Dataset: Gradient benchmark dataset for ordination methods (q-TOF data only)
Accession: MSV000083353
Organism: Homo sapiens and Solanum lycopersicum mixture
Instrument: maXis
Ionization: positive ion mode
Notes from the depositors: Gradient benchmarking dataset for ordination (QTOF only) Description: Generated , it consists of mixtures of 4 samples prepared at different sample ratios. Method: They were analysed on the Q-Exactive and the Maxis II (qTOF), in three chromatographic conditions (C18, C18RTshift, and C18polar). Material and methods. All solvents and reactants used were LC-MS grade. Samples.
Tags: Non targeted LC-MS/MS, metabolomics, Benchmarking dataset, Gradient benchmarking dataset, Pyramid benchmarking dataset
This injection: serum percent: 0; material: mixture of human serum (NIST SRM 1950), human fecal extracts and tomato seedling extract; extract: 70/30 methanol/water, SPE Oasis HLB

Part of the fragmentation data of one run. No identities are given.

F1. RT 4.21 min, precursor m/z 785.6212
357.2780	999
358.2837	173
339.2727	153
357.2408	74
149.1371	71
235.1700	64
340.2608	62
135.1162	59
247.1752	54
161.1362	48
147.1163	45
398.2452	44
243.2127	36
175.1508	35

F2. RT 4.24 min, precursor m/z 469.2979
307.2264	999
121.0996	380
97.0278	339
215.1793	299
145.1007	265
93.0691	259
135.1151	230
131.0853	216
107.0852	209
159.1165	190
233.1911	187
149.1318	186
173.1317	178
105.0687	174

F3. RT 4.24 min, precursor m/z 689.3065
674.2582	999
675.2568	539
658.2619	516
659.2647	419
676.2645	332
657.2589	329
629.2189	297
573.1983	292
671.2751	287
555.1927	254
556.1902	237
631.2343	236
405.2248	227
660.2535	191

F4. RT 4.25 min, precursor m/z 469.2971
307.2266	999
97.0282	551
121.1008	534
93.0691	384
135.1154	311
133.1007	294
95.0858	287
107.0838	265
215.1780	250
91.0529	249
101.0221	248
159.1149	237
131.0851	221
145.1011	215

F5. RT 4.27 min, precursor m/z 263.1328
167.0238	999
131.0018	935
149.0126	908
98.9757	266
97.0280	253
105.0685	187
191.0191	168
112.9914	105
219.0177	98
128.9870	80
203.0203	80
231.0929	80
161.0157	77
171.0176	77

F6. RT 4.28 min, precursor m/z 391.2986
309.2578	999
145.1005	637
355.2633	428
199.1481	312
201.1637	272
215.1793	262
149.1320	226
213.1636	215
310.2611	195
337.2534	187
147.1162	171
159.1158	153
227.1794	152
161.1323	125

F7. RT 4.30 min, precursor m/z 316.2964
280.2628	999
298.2736	581
250.2525	371
262.2505	317
281.2646	241
119.0847	204
93.0699	159
95.0870	140
109.1023	136
107.0858	135
94.0639	124
251.2538	121
299.2756	119
133.1001	117

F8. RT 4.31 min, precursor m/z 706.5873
316.2839	999
317.2878	281
298.2715	142
299.2781	87
280.2657	85
465.2544	40
343.1652	33
316.2275	32
211.1467	32
281.2671	32
193.1209	30
97.0294	29
358.1510	28
313.1296	26

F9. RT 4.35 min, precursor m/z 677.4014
261.2212	999
243.2111	269
262.2267	242
335.2581	204
353.2696	169
173.1320	109
135.1165	107
149.1325	106
121.1002	104
279.2321	86
336.2621	79
145.1017	77
187.1480	75
163.1479	72

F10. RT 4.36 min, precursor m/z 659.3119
335.2589	999
413.1765	445
261.2207	398
336.2611	244
127.0377	210
97.0278	185
183.0648	142
145.0512	125
135.1173	109
479.2967	107
121.1001	88
414.1778	88
243.2114	85
91.0404	80

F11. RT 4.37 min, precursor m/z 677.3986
261.2212	999
335.2582	261
243.2112	248
262.2253	184
353.2694	184
149.1324	137
135.1161	130
173.1326	113
163.1483	103
121.1008	89
109.1000	83
187.1477	81
279.2324	80
159.1161	80

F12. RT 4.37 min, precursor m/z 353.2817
261.2216	999
107.0842	589
135.1160	579
121.1009	493
109.0992	463
149.1322	408
93.0680	387
95.0847	372
173.1316	346
119.0844	341
133.0997	320
131.0836	318
145.1012	287
159.1166	277
